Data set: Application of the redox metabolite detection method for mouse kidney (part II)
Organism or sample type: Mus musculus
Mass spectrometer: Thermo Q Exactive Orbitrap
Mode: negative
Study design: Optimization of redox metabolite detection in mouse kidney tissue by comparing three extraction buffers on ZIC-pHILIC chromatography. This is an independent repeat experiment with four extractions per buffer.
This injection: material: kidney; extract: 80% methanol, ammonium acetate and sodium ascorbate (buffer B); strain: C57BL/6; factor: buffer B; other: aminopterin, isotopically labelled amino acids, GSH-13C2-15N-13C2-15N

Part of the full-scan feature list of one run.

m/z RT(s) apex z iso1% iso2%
390.159 151 9.2e4 - - -
553.338 151 7.5e4 1 19 -
277.123 151 5.7e4 - - -
250.153 151 5.2e4 - - -
873.675 152 1.4e5 - - -
220.147 152 5.1e4 - - -
273.061 153 1.4e5 1 20 -
187.061 153 5.8e4 - - -
111.020 153 5.3e4 - - -
201.077 153 4.9e4 - - -
88.988 153 4.8e4 - - -
171.012 155 2.1e5 - - -
103.040 155 5.7e4 - - -
180.034 155 5.0e4 - - -
152.035 155 4.9e4 - - -
193.108 155 4.8e4 - - -
110.025 155 4.7e4 - - -
213.004 156 1.4e5 - - -
153.031 156 7.8e4 - - -
309.174 156 6.4e4 - - -
125.900 156 6.3e4 - - -
847.658 156 5.7e4 - - -
105.989 156 5.5e4 - - -
224.022 156 4.8e4 - - -
96.977 158 3.0e5 - - -
173.118 158 1.4e5 - - -
161.045 158 1.3e5 - - -
122.025 158 7.3e4 - - -
244.985 158 6.3e4 - - -
834.532 158 5.7e4 1 61 -
261.025 159 8.7e4 1 5 -
191.108 159 8.1e4 - - -
329.052 159 6.6e4 - - -
849.610 159 5.5e4 - - -
297.025 159 5.3e4 - - -
217.065 159 5.2e4 - - -
165.056 159 4.7e4 - - -
258.062 161 1.9e5 - - -
152.983 161 2.5e5 - - -
159.030 161 2.1e5 - - -
119.050 161 8.2e4 - - -
202.018 161 6.6e4 - - -
791.547 161 6.6e4 - - -
237.052 161 6.1e4 - - -
263.041 161 4.8e4 - - -
131.071 162 3.4e5 - - -
149.994 162 7.1e4 - - -
150.002 162 7.1e4 - - -
762.552 162 5.6e4 - - -
126.092 162 5.4e4 - - -
234.158 162 5.0e4 - - -
221.182 162 4.8e4 - - -
245.030 164 4.3e5 1 10 -
171.066 164 1.1e5 - - -
149.001 164 1.1e5 - - -
238.036 164 7.1e4 - - -
345.046 164 6.2e4 - - -
896.602 164 6.1e4 - - -
346.042 164 5.6e4 - - -
294.135 164 5.5e4 - - -
789.531 164 5.3e4 - - -
111.020 164 4.8e4 - - -
214.036 165 3.8e5 - - -
236.048 165 2.7e5 - - -
229.035 165 1.8e5 - - -
186.077 165 1.1e5 - - -
874.678 165 8.6e4 - - -
74.991 165 8.0e4 - - -
170.046 165 7.8e4 - - -
243.051 165 6.7e4 - - -
137.036 165 6.6e4 - - -
160.044 165 6.4e4 - - -
269.030 167 1.0e5 - - -
272.041 167 7.3e4 - - -
247.046 167 6.8e4 - - -
792.546 167 5.8e4 - - -
310.041 167 5.5e4 - - -
107.050 167 5.3e4 - - -
213.143 167 5.0e4 - - -
330.047 167 4.8e4 - - -
305.051 168 1.1e5 - - -
206.013 168 7.2e4 - - -
242.031 168 5.3e4 - - -
199.000 170 7.5e4 - - -
92.022 170 7.2e4 - - -
286.057 170 7.0e4 - - -
170.028 170 6.3e4 - - -
111.045 170 6.0e4 - - -
103.040 170 5.2e4 - - -
238.045 171 1.2e5 - - -
161.009 171 8.3e4 - - -
239.202 171 6.1e4 - - -
173.009 171 5.6e4 - - -
246.992 173 2.3e5 - - -
297.098 173 2.2e5 1 19 -
248.096 173 1.8e5 - - -
200.020 173 7.8e4 - - -
207.139 173 7.5e4 - - -
182.009 173 7.2e4 - - -
125.061 173 7.1e4 - - -
